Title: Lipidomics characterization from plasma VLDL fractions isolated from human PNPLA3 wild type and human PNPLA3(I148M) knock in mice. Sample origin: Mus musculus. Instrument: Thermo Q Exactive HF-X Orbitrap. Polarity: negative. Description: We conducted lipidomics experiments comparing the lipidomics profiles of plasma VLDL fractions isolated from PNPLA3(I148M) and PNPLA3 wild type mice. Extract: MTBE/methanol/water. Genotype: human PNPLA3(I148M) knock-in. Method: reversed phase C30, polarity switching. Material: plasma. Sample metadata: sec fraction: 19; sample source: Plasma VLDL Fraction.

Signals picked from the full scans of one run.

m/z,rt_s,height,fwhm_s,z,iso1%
439.416,1078,1.1e5,14,-,-
238.008,1078,8.6e4,16,-,-
1029.872,1078,6.5e4,4,-,-
253.089,1078,6.0e4,9,-,-
692.620,1079,1.7e5,5,-,-
482.467,1079,7.6e4,9,-,-
231.048,1079,7.4e4,19,-,-
294.954,1081,1.5e5,52,-,-
315.082,1081,9.0e4,8,-,-
357.114,1081,8.6e4,9,-,-
264.934,1081,8.0e4,14,-,-
235.919,1081,7.2e4,10,-,-
654.826,1082,1.0e5,99,-,-
278.111,1082,9.7e4,41,-,-
331.113,1082,6.7e4,12,-,-
455.411,1082,6.6e4,18,-,-
238.932,1083,8.0e4,6,-,-
457.167,1083,6.8e4,6,-,-
241.095,1083,6.3e4,17,-,-
248.937,1084,1.9e5,16,-,-
313.047,1084,8.7e4,18,-,-
467.948,1085,8.1e4,11,-,-
224.879,1085,1.4e5,24,-,-
439.889,1085,8.2e4,5,-,-
285.909,1085,8.1e4,8,-,-
208.049,1085,6.0e4,9,-,-
228.905,1086,9.2e4,33,-,-
259.936,1086,8.3e4,7,-,-
640.811,1086,7.8e4,11,-,-
374.906,1086,6.0e4,5,-,-
574.884,1087,1.3e5,83,-,-
248.831,1087,9.8e4,18,-,-
528.470,1087,8.0e4,10,-,-
348.870,1088,1.6e5,15,-,-
371.901,1088,1.2e5,26,-,-
582.882,1088,1.1e5,50,-,-
362.941,1088,1.1e5,18,-,-
840.946,1089,1.2e5,31,-,-
538.926,1089,9.4e4,46,-,-
375.164,1089,7.5e4,21,-,-
209.926,1089,7.1e4,29,-,-
238.008,1089,5.6e4,4,-,-
482.466,1090,8.1e4,8,-,-
731.623,1090,8.1e4,9,-,-
482.957,1090,7.4e4,11,-,-
292.090,1090,7.1e4,7,-,-
466.944,1090,5.4e4,6,-,-
656.823,1091,9.8e4,48,-,-
399.960,1091,8.2e4,12,-,-
798.607,1091,8.1e4,8,-,-
496.482,1091,6.5e4,8,-,-
762.602,1092,1.1e5,70,-,-
249.116,1092,7.8e4,6,-,-
457.167,1092,5.5e4,6,-,-
690.956,1092,7.9e4,11,-,-
239.903,1092,7.0e4,21,-,-
656.887,1092,6.8e4,19,-,-
228.964,1092,5.7e4,7,-,-
315.082,1094,9.1e4,7,-,-
510.498,1094,8.4e4,17,-,-
550.945,1094,7.8e4,21,-,-
439.890,1094,5.8e4,9,-,-
358.087,1095,8.9e4,39,-,-
356.901,1095,5.8e4,7,-,-
536.929,1096,1.0e5,49,-,-
709.647,1096,9.1e4,108,-,-
203.060,1096,6.5e4,7,-,-
232.932,1097,1.1e5,76,-,-
362.941,1098,1.1e5,37,-,-
756.945,1098,1.0e5,25,-,-
264.934,1099,9.9e4,7,-,-
582.882,1099,6.5e4,11,-,-
611.561,1099,6.2e4,4,-,-
250.160,1099,1.1e5,38,-,-
235.919,1099,8.6e4,25,-,-
859.691,1100,1.1e5,12,1,59
550.881,1100,1.0e5,25,-,-
731.623,1100,9.3e4,27,-,-
386.130,1100,8.9e4,33,-,-
313.047,1100,7.0e4,4,-,-
414.985,1101,6.7e4,6,-,-
315.142,1101,6.4e4,10,-,-
238.008,1101,5.1e4,9,-,-
535.935,1102,1.0e5,5,-,-
565.557,1102,6.9e4,12,-,-
249.118,1104,1.1e5,99,-,-
249.214,1104,8.4e4,4,-,-
230.041,1104,7.3e4,25,-,-
257.125,1104,5.5e4,16,-,-
249.010,1105,1.5e5,29,-,-
482.466,1105,8.9e4,11,-,-
250.964,1105,7.5e4,5,-,-
508.895,1105,7.2e4,8,-,-
208.049,1105,6.5e4,24,-,-
292.090,1107,8.6e4,12,-,-
219.098,1107,8.1e4,26,-,-
228.964,1107,7.7e4,10,-,-
241.095,1107,7.2e4,21,-,-
248.827,1107,1.1e5,56,-,-
230.098,1107,9.3e4,19,-,-
358.087,1107,8.8e4,26,-,-
342.053,1107,5.5e4,7,-,-
304.914,1108,9.0e4,6,-,-
208.073,1109,7.7e4,11,-,-
375.164,1109,6.3e4,17,-,-
288.936,1109,5.5e4,7,-,-
1079.858,1110,1.9e5,6,1,56
991.904,1110,1.4e5,8,1,46
551.541,1110,1.0e5,16,-,-
236.106,1110,6.9e4,23,-,-
400.109,1110,5.6e4,6,-,-
495.479,1111,1.9e5,96,-,-
482.957,1111,9.6e4,24,-,-
384.083,1111,7.1e4,8,-,-
524.513,1111,6.2e4,13,-,-
798.607,1112,1.1e5,120,-,-
244.107,1112,6.3e4,8,-,-
247.795,1113,9.5e4,53,-,-
568.893,1113,9.0e4,85,-,-
758.942,1113,7.4e4,10,-,-
582.882,1113,6.7e4,47,-,-
611.562,1114,8.5e4,12,-,-
467.948,1114,8.4e4,31,-,-
536.864,1114,8.0e4,18,-,-
315.142,1114,6.2e4,8,-,-
514.922,1114,5.8e4,12,-,-
372.127,1115,7.1e4,12,-,-
315.082,1116,8.5e4,26,-,-
213.099,1116,6.5e4,19,-,-
439.889,1117,6.4e4,13,-,-
248.831,1118,1.1e5,20,-,-
287.070,1118,1.1e5,92,-,-
249.214,1118,9.1e4,44,-,-
652.829,1118,6.4e4,5,-,-
543.027,1118,6.2e4,11,-,-
203.021,1119,9.7e4,34,-,-
510.497,1119,9.0e4,4,-,-
483.443,1119,8.9e4,28,-,-
245.989,1119,6.9e4,12,-,-
500.439,1119,6.5e4,9,-,-
468.451,1119,5.6e4,11,-,-
225.897,1120,1.0e5,61,-,-
736.586,1120,8.6e4,5,-,-
301.526,1120,7.5e4,30,-,-
238.008,1120,5.5e4,6,-,-
552.943,1120,5.4e4,5,-,-
262.989,1121,8.9e4,7,-,-
264.934,1121,8.8e4,22,-,-
250.964,1121,8.1e4,24,-,-
238.932,1121,8.4e4,27,-,-
292.090,1122,7.5e4,6,-,-
313.047,1122,7.3e4,25,-,-
346.997,1122,6.5e4,7,-,-
344.091,1123,7.4e4,19,-,-
554.873,1123,6.8e4,18,-,-
244.107,1123,5.8e4,4,-,-
838.948,1124,1.3e5,47,-,-
550.945,1124,7.2e4,8,-,-
346.872,1125,1.6e5,14,-,-
371.168,1125,7.8e4,6,-,-
212.987,1126,6.4e4,6,-,-
247.094,1126,6.0e4,12,-,-
331.113,1127,6.6e4,6,-,-
248.729,1128,1.2e5,40,-,-
306.919,1128,1.1e5,73,-,-
323.036,1128,8.0e4,11,-,-
285.909,1128,7.5e4,4,-,-
208.049,1128,6.7e4,10,-,-
656.822,1129,9.7e4,22,-,-
552.942,1130,9.5e4,9,-,-
208.072,1130,8.4e4,26,-,-
550.880,1130,8.2e4,10,-,-
484.955,1130,8.2e4,31,-,-
292.090,1130,7.2e4,11,-,-
300.976,1130,7.1e4,15,-,-
228.982,1130,6.0e4,18,-,-
229.108,1130,5.4e4,12,-,-
534.931,1130,5.1e4,7,-,-
250.160,1131,8.6e4,7,-,-
457.167,1131,5.3e4,9,-,-
496.482,1132,8.3e4,9,-,-
262.124,1132,7.3e4,5,-,-
539.505,1133,1.3e5,81,-,-
425.400,1133,7.0e4,18,-,-
386.130,1133,6.7e4,11,-,-
920.951,1134,8.2e4,11,-,-
334.898,1134,6.0e4,9,-,-
524.513,1135,6.6e4,8,-,-
365.135,1135,6.5e4,9,-,-
219.098,1136,8.8e4,77,-,-
656.886,1136,7.4e4,14,-,-
428.101,1136,6.8e4,22,-,-
513.452,1136,6.7e4,11,-,-
758.942,1136,6.6e4,16,-,-
241.094,1136,5.7e4,6,-,-
413.091,1136,9.9e4,86,-,-
262.990,1136,9.9e4,17,-,-
737.583,1136,4.7e4,4,-,-
372.127,1137,8.4e4,27,-,-
521.914,1137,5.0e4,8,-,-
